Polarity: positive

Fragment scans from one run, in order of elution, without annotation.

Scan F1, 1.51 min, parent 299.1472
ms2 = {89.0584: 17, 133.0846: 13, 135.0791: 5, 177.1123: 15, 193.0611: 9, 211.0742: 5, 216.0375: 6, 233.2395: 5, 245.0329: 5, 253.9487: 6, 282.1387: 6, 283.1746: 100, 297.1362: 17, 299.1479: 30}

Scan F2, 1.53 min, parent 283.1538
ms2 = {89.0591: 15, 119.0461: 5, 133.0831: 8, 169.0645: 7, 179.1397: 6, 207.0277: 8, 207.1021: 6, 211.0280: 6, 215.0777: 6, 223.0939: 13, 245.9977: 6, 249.1403: 7, 281.0595: 6, 283.1500: 100}

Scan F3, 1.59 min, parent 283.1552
ms2 = {89.0580: 100, 133.0825: 38, 141.0167: 15, 163.0704: 32, 169.1132: 14, 177.1154: 26, 189.0914: 20, 195.1231: 18, 213.9801: 12, 232.0435: 20, 264.1517: 13, 265.1435: 14, 267.1962: 21, 281.1310: 21}

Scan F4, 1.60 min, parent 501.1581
ms2 = {137.0619: 13, 209.0385: 13, 219.0876: 9, 228.9721: 12, 267.0807: 13, 283.1527: 15, 285.1690: 14, 291.0906: 11, 297.1261: 10, 299.1531: 13, 323.1503: 10, 341.1213: 12, 498.6552: 14, 501.1544: 100}

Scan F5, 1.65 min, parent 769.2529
ms2 = {137.0711: 6, 139.0386: 27, 148.0573: 8, 161.0585: 8, 165.0547: 10, 185.0791: 20, 291.0856: 100, 292.0968: 22, 293.1039: 7, 294.9724: 8, 336.0716: 7, 444.0980: 8, 475.6823: 6, 501.1577: 9}

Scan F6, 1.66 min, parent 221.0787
ms2 = {97.1039: 19, 113.0841: 12, 119.0418: 18, 139.0757: 25, 143.0717: 14, 165.1195: 9, 178.1283: 11, 181.0510: 11, 185.0764: 9, 185.1160: 10, 203.0960: 13, 210.0618: 15, 211.0859: 16, 221.0805: 100}

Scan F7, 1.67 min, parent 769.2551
ms2 = {123.0427: 19, 139.0387: 50, 147.0431: 12, 154.0588: 9, 185.0797: 51, 207.0587: 10, 273.0838: 9, 291.0878: 100, 292.0926: 20, 325.1581: 13, 329.1308: 10, 347.1346: 12, 427.2009: 9, 501.1675: 11}

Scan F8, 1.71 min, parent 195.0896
ms2 = {97.9955: 7, 99.0450: 6, 113.0442: 8, 120.0892: 5, 123.0396: 5, 126.0282: 9, 127.0429: 8, 135.0459: 15, 137.0950: 5, 138.0678: 15, 154.9659: 6, 171.0849: 6, 177.0528: 5, 195.0894: 100}

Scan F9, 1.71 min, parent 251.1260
ms2 = {121.0469: 5, 145.0155: 3, 163.0781: 3, 183.0355: 4, 187.1150: 5, 189.0370: 4, 202.7723: 4, 208.0963: 3, 215.1273: 3, 218.1358: 4, 233.1195: 4, 234.1492: 4, 235.1594: 3, 251.1274: 100}

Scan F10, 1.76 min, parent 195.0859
ms2 = {97.0269: 5, 135.0449: 8, 136.0501: 6, 138.0640: 21, 139.0334: 7, 139.0603: 4, 139.0747: 4, 147.9970: 6, 149.0498: 6, 149.0979: 5, 159.0723: 5, 168.0701: 7, 180.0729: 6, 195.0879: 100}

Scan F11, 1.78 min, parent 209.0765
ms2 = {83.0480: 5, 99.0451: 11, 106.0379: 7, 124.9919: 5, 127.0058: 4, 133.1036: 6, 149.1269: 10, 151.0396: 6, 151.0708: 4, 151.1143: 4, 162.0480: 6, 169.1244: 9, 182.0725: 6, 209.0793: 100}

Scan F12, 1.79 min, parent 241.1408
ms2 = {98.9752: 16, 99.0409: 11, 115.0572: 6, 137.0631: 9, 141.0223: 7, 158.9965: 8, 161.0952: 7, 167.0703: 7, 168.0531: 9, 181.0480: 10, 210.0452: 9, 217.0231: 7, 223.1109: 10, 241.1436: 100}

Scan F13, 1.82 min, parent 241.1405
ms2 = {105.0700: 13, 129.0867: 9, 145.0977: 8, 147.1162: 12, 158.9838: 11, 169.0049: 10, 195.1009: 8, 207.1436: 11, 222.0922: 10, 223.0960: 9, 223.1114: 10, 225.1137: 9, 225.1440: 9, 241.1418: 100}

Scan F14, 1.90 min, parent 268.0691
ms2 = {115.0775: 49, 125.0574: 63, 166.0823: 65, 172.0213: 75, 175.0740: 57, 179.0369: 51, 188.1030: 65, 189.1342: 57, 209.0768: 69, 224.0779: 51, 225.0206: 82, 233.1170: 100, 239.1549: 55, 249.0965: 76}

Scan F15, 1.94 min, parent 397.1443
ms2 = {101.0702: 9, 133.0621: 9, 153.0565: 10, 157.0670: 10, 177.1116: 9, 183.0665: 8, 209.0790: 42, 210.0672: 10, 239.1326: 11, 244.0396: 10, 282.1552: 9, 352.1096: 10, 395.1307: 12, 397.1460: 100}

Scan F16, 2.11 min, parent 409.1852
ms2 = {135.0775: 2, 185.0940: 2, 192.1456: 2, 205.0727: 2, 209.0749: 3, 211.1001: 2, 221.0853: 3, 241.1411: 4, 250.1477: 2, 264.8217: 2, 278.1631: 4, 391.1955: 15, 392.1793: 2, 409.1852: 100}

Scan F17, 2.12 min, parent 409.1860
ms2 = {104.1068: 3, 136.0673: 2, 184.0735: 2, 195.0982: 2, 209.0757: 2, 223.0957: 3, 241.1420: 3, 261.1617: 2, 274.0987: 2, 278.1555: 3, 293.1082: 2, 391.1924: 10, 407.1906: 3, 409.1856: 100}

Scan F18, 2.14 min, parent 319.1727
ms2 = {127.0873: 6, 139.0646: 5, 145.1006: 8, 155.0691: 10, 169.0990: 6, 177.0783: 6, 223.0926: 6, 241.9701: 6, 247.1658: 6, 249.1490: 8, 267.1573: 12, 283.1382: 6, 283.1628: 7, 319.1732: 100}

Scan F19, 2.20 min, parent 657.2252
ms2 = {156.0108: 36, 157.0153: 5, 201.0121: 4, 207.1423: 8, 247.1370: 4, 269.1423: 6, 271.0331: 100, 272.0338: 14, 273.0239: 13, 274.0283: 4, 353.2085: 4, 387.2311: 4, 397.1783: 4, 409.1747: 4}

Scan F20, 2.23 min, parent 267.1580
ms2 = {80.0488: 8, 99.0454: 15, 105.0676: 6, 181.0828: 6, 181.1340: 7, 191.1053: 7, 207.0966: 9, 211.0548: 6, 215.1099: 9, 221.0434: 7, 233.1150: 7, 249.1124: 7, 265.1040: 8, 267.1566: 100}

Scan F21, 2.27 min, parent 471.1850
ms2 = {155.0741: 4, 185.0406: 4, 234.0869: 4, 253.1433: 3, 259.0797: 5, 269.1404: 4, 282.1369: 3, 283.1519: 4, 293.1150: 3, 392.1357: 4, 397.1361: 3, 469.1733: 11, 469.2218: 4, 471.1834: 100}

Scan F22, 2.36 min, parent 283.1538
ms2 = {120.0901: 4, 145.1004: 5, 181.0149: 4, 181.1247: 4, 183.1069: 5, 189.1288: 4, 225.1088: 4, 229.1212: 4, 242.0702: 4, 265.1409: 23, 266.1523: 4, 267.1899: 4, 281.1334: 13, 283.1497: 100}

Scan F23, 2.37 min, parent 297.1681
ms2 = {89.0537: 5, 131.0473: 7, 137.0971: 3, 138.0280: 4, 165.0863: 3, 176.1143: 4, 177.0727: 6, 181.0546: 5, 243.0964: 5, 245.1234: 9, 279.1274: 6, 295.1161: 6, 295.1496: 10, 297.1694: 100}

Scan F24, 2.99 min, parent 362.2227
ms2 = {80.0561: 14, 89.0596: 100, 102.0673: 30, 111.0735: 7, 124.0809: 25, 133.0852: 99, 146.0927: 14, 155.0988: 36, 177.1129: 69, 178.1152: 7, 221.1383: 18, 243.1554: 8, 309.2032: 8, 362.2223: 9}

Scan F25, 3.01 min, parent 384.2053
ms2 = {87.0450: 4, 89.0586: 17, 122.0630: 4, 133.0864: 19, 144.0759: 9, 191.1440: 4, 210.1166: 8, 218.0448: 4, 349.2023: 4, 351.1377: 4, 365.2023: 4, 381.6948: 4, 382.2009: 9, 384.2035: 100}

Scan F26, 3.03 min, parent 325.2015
ms2 = {89.0593: 8, 95.0487: 5, 135.0802: 9, 153.0900: 7, 156.1456: 6, 181.0493: 10, 199.0604: 6, 251.0553: 7, 309.1369: 6, 309.1654: 7, 311.1470: 6, 323.1473: 12, 323.1781: 32, 325.1985: 100}

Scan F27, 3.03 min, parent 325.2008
ms2 = {89.0574: 8, 99.0422: 6, 109.0640: 6, 123.0788: 5, 125.0991: 4, 205.1273: 8, 263.1588: 10, 281.1700: 4, 289.1486: 5, 309.2139: 5, 323.1425: 10, 323.1790: 15, 323.2308: 5, 325.1978: 100}

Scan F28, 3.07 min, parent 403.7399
ms2 = {89.0619: 70, 133.0873: 88, 144.0775: 27, 155.0941: 37, 166.0904: 67, 174.0763: 20, 177.1119: 53, 188.1026: 67, 199.1243: 40, 210.1184: 27, 221.1377: 24, 232.1301: 26, 384.2372: 29, 395.2285: 100}

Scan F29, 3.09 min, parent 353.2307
ms2 = {89.0572: 2, 133.0858: 3, 147.1159: 2, 201.0931: 2, 213.1173: 2, 236.0836: 2, 257.0714: 2, 290.1717: 2, 307.1929: 2, 335.2175: 8, 337.1895: 2, 351.1747: 21, 351.2145: 25, 353.2301: 100}

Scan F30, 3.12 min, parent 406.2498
ms2 = {80.0553: 23, 89.0607: 100, 102.0683: 20, 124.0812: 30, 133.0873: 91, 134.0880: 13, 146.0905: 18, 155.0992: 67, 177.1131: 41, 193.0820: 10, 199.1238: 18, 221.1387: 14, 311.1938: 10, 351.2180: 10}

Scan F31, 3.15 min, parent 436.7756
ms2 = {87.0455: 30, 89.0611: 76, 133.0865: 79, 155.1016: 23, 166.0899: 31, 177.1115: 100, 181.0502: 28, 199.1286: 31, 221.1397: 74, 243.1573: 22, 249.1154: 28, 265.1633: 25, 435.1961: 23, 435.2336: 91}

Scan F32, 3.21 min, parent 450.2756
ms2 = {80.0554: 10, 89.0599: 74, 102.0682: 16, 117.0890: 7, 124.0811: 18, 133.0853: 100, 134.0891: 7, 146.0950: 13, 155.0992: 46, 168.1058: 7, 177.1117: 59, 199.1254: 24, 221.1374: 26, 243.1537: 7}

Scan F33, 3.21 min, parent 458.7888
ms2 = {89.0608: 96, 102.0668: 19, 133.0851: 100, 144.0789: 38, 155.0995: 31, 166.0884: 18, 177.1111: 62, 188.1035: 18, 199.1255: 37, 221.1389: 38, 243.1502: 13, 265.1637: 19, 309.1914: 13, 457.1486: 12}

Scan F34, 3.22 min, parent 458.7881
ms2 = {87.0427: 12, 89.0587: 61, 124.0824: 24, 133.0854: 100, 155.0993: 22, 177.1129: 52, 188.1007: 16, 199.1321: 23, 210.1145: 13, 221.1429: 20, 243.1516: 19, 450.2783: 19, 457.1459: 14, 457.2166: 15}

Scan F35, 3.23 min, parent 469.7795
ms2 = {87.0432: 9, 89.0624: 23, 133.0850: 36, 177.1121: 22, 188.0966: 9, 199.1290: 16, 210.1155: 18, 221.1403: 11, 232.1264: 12, 254.1480: 20, 265.1657: 12, 461.2646: 43, 467.2610: 100, 468.2610: 28}

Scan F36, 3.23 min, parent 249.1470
ms2 = {110.0675: 7, 128.0538: 4, 135.0820: 5, 141.0934: 5, 147.1181: 7, 148.0761: 4, 151.0763: 5, 173.1172: 6, 187.1520: 7, 200.1060: 7, 203.1029: 4, 213.1117: 4, 231.1323: 5, 249.1479: 100}

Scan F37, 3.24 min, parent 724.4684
ms2 = {89.0597: 17, 133.0845: 32, 163.0775: 15, 177.0944: 14, 181.0452: 24, 184.0807: 17, 235.0932: 15, 335.1866: 17, 367.2079: 35, 379.2064: 16, 381.2365: 20, 707.4276: 14, 708.4470: 16, 724.4661: 100}

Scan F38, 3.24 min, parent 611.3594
ms2 = {97.0657: 3, 109.0656: 4, 134.0901: 4, 151.0365: 5, 165.0918: 4, 184.0737: 5, 267.1577: 6, 349.1994: 6, 351.1719: 5, 470.2698: 3, 593.3334: 4, 609.2594: 5, 609.3438: 10, 611.3610: 100}

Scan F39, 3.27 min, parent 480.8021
ms2 = {89.0587: 69, 102.0675: 22, 133.0867: 100, 144.0736: 11, 155.0985: 23, 166.0942: 13, 177.1132: 52, 188.1021: 15, 199.1258: 21, 210.1134: 12, 221.1357: 18, 232.1300: 13, 479.2347: 40, 479.2593: 48}

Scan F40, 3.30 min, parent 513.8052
ms2 = {89.0588: 82, 133.0867: 100, 166.0904: 24, 177.1140: 54, 188.1023: 38, 199.1220: 23, 210.1178: 35, 254.1429: 31, 276.1546: 33, 298.1725: 22, 503.3169: 31, 505.2938: 67, 505.7914: 26, 511.3183: 34}

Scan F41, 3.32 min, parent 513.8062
ms2 = {89.0577: 45, 133.0863: 100, 166.0894: 33, 177.1145: 52, 188.1034: 41, 210.1192: 33, 232.1292: 35, 254.1438: 63, 494.3050: 26, 502.8172: 26, 505.3021: 26, 511.2888: 47, 511.3304: 66, 512.2954: 25}

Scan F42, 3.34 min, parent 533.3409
ms2 = {89.0604: 73, 133.0842: 80, 177.1128: 45, 188.1015: 42, 210.1197: 26, 232.1283: 50, 254.1435: 19, 276.1540: 18, 291.1505: 17, 524.8288: 49, 525.3253: 19, 527.3102: 100, 527.8047: 23, 531.2587: 16}

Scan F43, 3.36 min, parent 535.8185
ms2 = {87.0461: 31, 89.0606: 100, 133.0843: 94, 177.1106: 91, 188.1040: 60, 222.1361: 34, 232.1293: 31, 243.1555: 31, 254.1447: 34, 276.1563: 75, 524.8339: 33, 527.3058: 41, 527.8016: 34, 533.2744: 41}

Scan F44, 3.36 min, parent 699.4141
ms2 = {133.0822: 5, 151.0395: 5, 177.1104: 6, 181.0492: 37, 219.0997: 5, 220.0980: 5, 266.0858: 5, 343.1024: 10, 343.1539: 7, 383.1943: 6, 391.2145: 6, 696.3646: 12, 696.4736: 8, 699.4117: 100}

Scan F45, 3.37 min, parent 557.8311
ms2 = {89.0592: 94, 133.0851: 100, 166.0914: 25, 177.1110: 52, 221.1430: 20, 546.8488: 16, 547.3433: 32, 549.3187: 54, 549.8292: 22, 550.3091: 18, 555.2734: 19, 555.3605: 25, 555.8583: 22, 557.8277: 72}

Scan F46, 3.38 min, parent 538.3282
ms2 = {89.0609: 88, 133.0847: 100, 155.1043: 90, 177.1136: 90, 201.0961: 25, 210.0977: 22, 221.1452: 32, 229.0730: 25, 247.0826: 24, 265.1682: 25, 269.1406: 28, 364.2099: 26, 535.2930: 30, 535.3450: 21}

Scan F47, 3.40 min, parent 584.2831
ms2 = {133.0926: 2, 181.0548: 2, 184.0719: 20, 247.1384: 2, 267.1615: 2, 268.0800: 5, 281.1279: 2, 318.7995: 2, 351.1781: 3, 558.0368: 2, 581.3569: 10, 582.2361: 2, 582.3225: 100, 584.2839: 29}

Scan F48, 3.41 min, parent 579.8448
ms2 = {89.0598: 34, 133.0848: 47, 177.1134: 23, 184.0743: 17, 210.1170: 22, 232.1308: 30, 254.1422: 22, 568.8552: 24, 569.3531: 29, 571.3326: 62, 571.8339: 36, 572.3391: 18, 577.8719: 21, 579.8443: 100}

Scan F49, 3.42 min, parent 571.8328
ms2 = {87.0449: 12, 89.0601: 32, 125.0006: 9, 133.0847: 37, 166.0878: 22, 177.1118: 25, 184.0729: 100, 185.0745: 8, 188.1036: 22, 210.1170: 10, 221.1382: 13, 232.1302: 10, 569.3283: 15, 570.3052: 51}

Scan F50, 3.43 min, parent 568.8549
ms2 = {87.0460: 9, 89.0607: 19, 124.9979: 7, 133.0840: 33, 166.0883: 8, 177.1114: 25, 184.0737: 100, 210.1161: 8, 221.1397: 13, 254.1466: 9, 291.1534: 7, 509.2779: 7, 566.3112: 7, 567.3091: 39}

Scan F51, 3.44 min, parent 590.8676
ms2 = {89.0605: 73, 133.0857: 100, 134.0923: 12, 144.0779: 30, 166.0940: 11, 177.1119: 56, 188.1038: 23, 199.1212: 11, 210.1148: 22, 221.1387: 46, 232.1333: 19, 243.1494: 28, 265.1663: 13, 589.3162: 12}

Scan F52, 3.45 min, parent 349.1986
ms2 = {153.0956: 3, 167.1062: 3, 173.0616: 6, 202.1077: 4, 205.1226: 3, 251.1221: 4, 271.1345: 4, 293.1698: 4, 295.1562: 6, 313.1623: 8, 314.1675: 5, 331.1729: 3, 347.1783: 6, 349.2006: 100}

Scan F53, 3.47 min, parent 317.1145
ms2 = {107.0486: 65, 121.0657: 15, 140.9859: 16, 158.9959: 33, 171.0022: 17, 182.9968: 25, 185.0410: 32, 201.0130: 21, 231.0158: 15, 232.0737: 15, 251.0957: 41, 283.1997: 17, 291.0386: 23, 317.1127: 100}

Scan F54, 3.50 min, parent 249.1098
ms2 = {81.0694: 4, 137.1536: 5, 146.0397: 5, 153.0893: 4, 176.1173: 4, 177.0781: 5, 185.0183: 4, 195.1359: 6, 197.1279: 7, 214.0890: 4, 233.1578: 4, 238.0643: 7, 247.0715: 6, 249.1123: 100}

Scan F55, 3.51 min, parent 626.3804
ms2 = {87.0463: 3, 89.0602: 11, 124.0793: 4, 133.0854: 16, 155.0982: 4, 177.1138: 13, 199.1251: 7, 221.1388: 9, 243.1522: 7, 265.1658: 4, 541.0140: 5, 622.0342: 6, 623.0331: 100, 624.0346: 22}

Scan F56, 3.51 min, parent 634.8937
ms2 = {89.0598: 64, 133.0869: 100, 177.1129: 33, 188.1031: 39, 210.1185: 18, 221.1418: 29, 265.1649: 20, 276.1591: 16, 309.1964: 17, 331.1821: 16, 393.1855: 19, 407.2016: 23, 633.3316: 31, 634.8851: 39}

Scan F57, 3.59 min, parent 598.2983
ms2 = {124.9992: 7, 177.1074: 2, 184.0733: 100, 185.0779: 4, 299.1075: 2, 321.1595: 2, 325.2050: 2, 333.1739: 3, 335.1845: 2, 403.1644: 2, 595.3015: 7, 595.3539: 14, 596.3524: 9, 598.2968: 55}

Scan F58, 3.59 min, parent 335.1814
ms2 = {107.0843: 5, 161.1345: 5, 207.0963: 4, 207.1520: 3, 235.1727: 5, 238.1040: 4, 249.1475: 4, 275.1351: 4, 275.1685: 6, 288.1030: 4, 315.1982: 4, 333.1740: 7, 333.2054: 8, 335.1840: 100}

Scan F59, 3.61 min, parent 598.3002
ms2 = {89.0607: 4, 111.0822: 4, 165.0939: 6, 167.1049: 4, 170.0557: 4, 184.0739: 100, 185.0803: 9, 237.1197: 5, 257.1066: 5, 319.1043: 4, 595.2308: 4, 595.3516: 27, 596.3428: 19, 598.2976: 60}

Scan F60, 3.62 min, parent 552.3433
ms2 = {89.0613: 22, 133.0855: 61, 166.0930: 19, 177.1103: 27, 221.1379: 25, 243.1571: 31, 251.1269: 19, 265.1648: 23, 301.1813: 21, 335.1754: 20, 549.2316: 23, 549.3065: 100, 550.2606: 29, 550.2882: 28}

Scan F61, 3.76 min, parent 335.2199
ms2 = {111.0796: 4, 133.1050: 5, 175.1438: 3, 275.1636: 3, 277.1783: 14, 278.1876: 5, 281.1663: 4, 289.1320: 3, 291.1928: 3, 316.1621: 4, 317.2123: 6, 333.1677: 17, 333.2049: 13, 335.2195: 100}

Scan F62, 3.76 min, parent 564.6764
ms2 = {89.0608: 70, 102.0679: 20, 117.0899: 19, 124.0798: 25, 133.0869: 100, 146.0931: 19, 155.1020: 47, 175.0969: 18, 177.1122: 76, 199.1242: 40, 221.1385: 33, 251.1626: 19, 335.1860: 26, 337.1053: 18}

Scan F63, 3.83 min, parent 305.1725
ms2 = {107.0821: 7, 139.1105: 8, 147.1182: 9, 166.1128: 8, 174.0626: 7, 181.0671: 7, 199.0785: 7, 207.1452: 8, 260.1094: 9, 263.0757: 8, 269.2110: 22, 288.1602: 7, 303.1599: 17, 305.1711: 100}

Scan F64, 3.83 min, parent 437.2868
ms2 = {81.0705: 4, 89.0586: 5, 153.0882: 3, 155.0844: 3, 221.1123: 4, 293.1638: 3, 321.1651: 4, 375.1804: 3, 377.2350: 4, 417.2689: 4, 419.2829: 9, 435.2417: 36, 435.2690: 46, 437.2877: 100}

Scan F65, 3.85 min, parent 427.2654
ms2 = {93.0718: 15, 95.0485: 18, 95.0882: 15, 99.0447: 13, 101.0898: 13, 125.0953: 22, 166.1031: 13, 177.1133: 13, 191.1083: 15, 391.2158: 14, 409.2209: 26, 425.2105: 31, 425.2423: 25, 427.2708: 100}

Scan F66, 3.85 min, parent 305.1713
ms2 = {107.0655: 8, 115.0573: 7, 119.0905: 8, 123.0787: 6, 127.1062: 7, 137.0995: 6, 161.0982: 10, 176.0807: 7, 199.1457: 8, 220.2308: 8, 249.1878: 7, 251.1870: 7, 269.2067: 8, 305.1733: 100}

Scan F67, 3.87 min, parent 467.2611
ms2 = {79.0562: 11, 89.0608: 10, 167.0746: 11, 171.0996: 18, 193.0863: 11, 213.1101: 11, 227.0644: 10, 251.1227: 39, 309.1420: 9, 447.2332: 12, 464.2691: 18, 465.2436: 43, 465.2784: 33, 467.2586: 100}

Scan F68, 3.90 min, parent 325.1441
ms2 = {163.1106: 17, 177.0501: 26, 183.1030: 20, 189.1630: 18, 207.0843: 17, 223.1364: 23, 267.1592: 41, 271.0942: 24, 287.1655: 18, 291.1993: 26, 307.1944: 26, 309.2037: 31, 323.1817: 39, 325.1406: 100}

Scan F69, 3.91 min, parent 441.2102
ms2 = {121.1024: 6, 123.0414: 5, 157.0904: 5, 167.1037: 3, 171.0954: 4, 245.1431: 4, 293.2100: 4, 301.1995: 4, 317.1329: 4, 366.2802: 3, 423.2301: 4, 438.2904: 8, 439.2318: 11, 441.2080: 100}

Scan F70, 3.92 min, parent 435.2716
ms2 = {213.1156: 2, 227.1279: 3, 231.1249: 6, 235.1353: 2, 245.1283: 4, 245.1496: 3, 269.1925: 3, 289.1364: 3, 327.1624: 3, 335.1794: 4, 377.2286: 4, 401.2246: 2, 433.2534: 24, 435.2708: 100}

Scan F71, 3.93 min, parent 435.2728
ms2 = {183.1026: 4, 227.1259: 3, 231.1341: 3, 245.1366: 3, 251.1304: 4, 319.1544: 3, 335.1808: 6, 377.2307: 5, 401.2177: 4, 418.2687: 3, 433.1853: 7, 433.2167: 12, 433.2560: 27, 435.2693: 100}

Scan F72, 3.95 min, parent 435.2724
ms2 = {102.0676: 4, 133.0847: 5, 173.1004: 3, 177.1118: 4, 213.1142: 4, 227.1313: 4, 231.1215: 5, 319.1478: 4, 377.2287: 3, 401.2144: 6, 417.2672: 3, 433.2218: 14, 433.2545: 19, 435.2710: 100}

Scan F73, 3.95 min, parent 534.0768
ms2 = {80.0555: 52, 89.0601: 76, 102.0668: 37, 124.0817: 93, 133.0845: 80, 155.1000: 57, 168.1055: 30, 177.1155: 100, 199.1239: 45, 221.1378: 44, 265.1616: 29, 531.2468: 31, 531.2947: 38, 532.2987: 36}

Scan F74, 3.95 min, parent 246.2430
ms2 = {83.0879: 10, 98.9756: 10, 113.0574: 9, 138.0460: 12, 147.0814: 11, 168.0757: 9, 173.0972: 11, 189.1126: 12, 208.1691: 10, 217.1192: 10, 227.0668: 9, 228.2244: 12, 235.0803: 9, 246.2414: 100}

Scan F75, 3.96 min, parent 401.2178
ms2 = {79.0573: 7, 99.0462: 7, 111.0886: 7, 141.0694: 7, 171.0977: 9, 185.0723: 6, 213.1097: 11, 277.1806: 7, 343.1910: 6, 365.2247: 7, 369.2733: 9, 383.2108: 6, 399.2061: 11, 401.2202: 100}

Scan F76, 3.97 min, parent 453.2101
ms2 = {89.0601: 5, 123.0440: 4, 195.1069: 4, 205.1198: 5, 249.1570: 4, 251.1269: 8, 265.1395: 4, 306.1794: 4, 309.1655: 8, 349.2056: 4, 450.2544: 8, 450.2925: 4, 451.2661: 100, 453.2076: 47}

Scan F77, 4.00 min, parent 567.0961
ms2 = {80.0513: 13, 89.0590: 39, 102.0675: 18, 133.0854: 40, 146.0935: 12, 167.0712: 10, 177.1107: 41, 191.0691: 14, 199.1287: 18, 221.1392: 20, 564.2877: 17, 564.3539: 25, 565.2054: 14, 565.3657: 100}

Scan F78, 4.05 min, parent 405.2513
ms2 = {125.0965: 8, 143.1041: 3, 171.1029: 10, 214.1206: 100, 215.1243: 12, 217.1438: 10, 227.1279: 6, 232.1343: 3, 245.1380: 11, 369.2274: 7, 387.2028: 4, 387.2377: 34, 388.2406: 4, 403.2224: 7}

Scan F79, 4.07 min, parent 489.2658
ms2 = {177.1083: 45, 221.1435: 63, 228.1303: 43, 229.1428: 44, 249.1502: 41, 261.1329: 47, 265.1398: 40, 283.1115: 64, 301.1685: 100, 302.1577: 51, 471.2571: 69, 473.2518: 42, 487.2288: 55, 487.2571: 47}

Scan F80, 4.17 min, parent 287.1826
ms2 = {81.0698: 8, 83.0858: 10, 95.0782: 9, 101.0589: 11, 121.0636: 9, 151.1143: 10, 173.1304: 8, 183.0127: 11, 200.0862: 11, 217.0461: 10, 269.0896: 10, 271.1931: 15, 272.1917: 8, 287.1810: 100}

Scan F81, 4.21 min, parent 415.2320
ms2 = {83.0511: 8, 97.1010: 12, 101.0598: 9, 109.1048: 7, 121.1011: 8, 125.0931: 10, 147.1165: 8, 171.0957: 7, 231.1636: 6, 274.1213: 7, 395.2552: 8, 397.2301: 10, 413.2730: 8, 415.2304: 100}

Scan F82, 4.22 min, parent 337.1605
ms2 = {141.0907: 11, 149.0575: 17, 163.0742: 14, 169.0861: 22, 203.0895: 16, 211.0965: 49, 303.0601: 14, 309.1186: 13, 318.6583: 13, 319.1461: 16, 326.1733: 15, 335.1826: 91, 335.2209: 72, 337.1639: 100}

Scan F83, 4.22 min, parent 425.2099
ms2 = {95.0496: 9, 143.1064: 9, 168.1038: 9, 189.1278: 9, 193.1264: 11, 205.0888: 9, 235.1326: 24, 273.1112: 10, 343.2029: 9, 389.2477: 10, 391.2556: 14, 423.2339: 38, 423.2775: 14, 425.2143: 100}

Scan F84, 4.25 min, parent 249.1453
ms2 = {93.0625: 7, 97.0634: 6, 99.0791: 6, 100.0366: 7, 141.0923: 7, 161.1026: 7, 173.1516: 6, 193.0848: 6, 195.0667: 11, 199.0663: 7, 213.0528: 6, 213.1310: 13, 237.1005: 7, 249.1470: 100}

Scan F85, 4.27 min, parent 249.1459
ms2 = {109.0826: 5, 115.1155: 6, 121.0634: 12, 143.0593: 7, 146.0734: 6, 167.0696: 6, 169.0756: 7, 191.0467: 7, 195.8023: 7, 207.1377: 8, 216.0946: 6, 223.1743: 6, 236.1148: 7, 249.1468: 100}

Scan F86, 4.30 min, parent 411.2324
ms2 = {99.0428: 13, 127.1096: 10, 151.1122: 11, 155.1060: 16, 167.1070: 10, 215.1372: 13, 319.1484: 10, 373.2416: 15, 375.2469: 15, 393.1791: 9, 393.2642: 19, 409.1959: 12, 409.2548: 17, 411.2372: 100}

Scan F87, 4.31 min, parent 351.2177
ms2 = {131.0916: 6, 134.0572: 5, 151.0953: 5, 166.0999: 5, 179.1037: 5, 199.1140: 5, 205.1576: 4, 268.1239: 5, 331.1880: 7, 333.2136: 5, 337.1701: 5, 347.1681: 6, 349.1967: 22, 351.2146: 100}

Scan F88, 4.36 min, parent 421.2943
ms2 = {167.1156: 7, 195.0973: 6, 209.1140: 9, 225.1526: 8, 313.1718: 6, 338.6747: 7, 361.2375: 12, 371.2081: 8, 397.1182: 6, 403.2884: 10, 419.1624: 6, 419.2401: 67, 419.2751: 47, 421.2920: 100}

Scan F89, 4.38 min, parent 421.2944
ms2 = {183.1009: 4, 203.1132: 3, 209.1239: 3, 249.1476: 6, 361.2299: 7, 385.2687: 8, 391.9832: 3, 401.2305: 4, 403.2808: 13, 405.2673: 3, 419.1685: 5, 419.2421: 34, 419.2727: 39, 421.2909: 100}

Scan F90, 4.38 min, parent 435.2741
ms2 = {123.0480: 2, 175.0742: 2, 189.1049: 2, 192.0763: 3, 229.1485: 3, 245.1463: 2, 269.1334: 3, 288.1396: 3, 359.2339: 2, 390.6963: 2, 415.2338: 5, 417.2580: 3, 433.2537: 33, 435.2715: 100}

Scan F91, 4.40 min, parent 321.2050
ms2 = {123.0842: 7, 129.0797: 7, 185.1245: 6, 205.0142: 6, 217.0968: 6, 245.1194: 10, 251.1322: 7, 291.1289: 6, 292.0616: 6, 301.1626: 7, 303.2010: 8, 319.1378: 11, 319.1915: 29, 321.2051: 100}
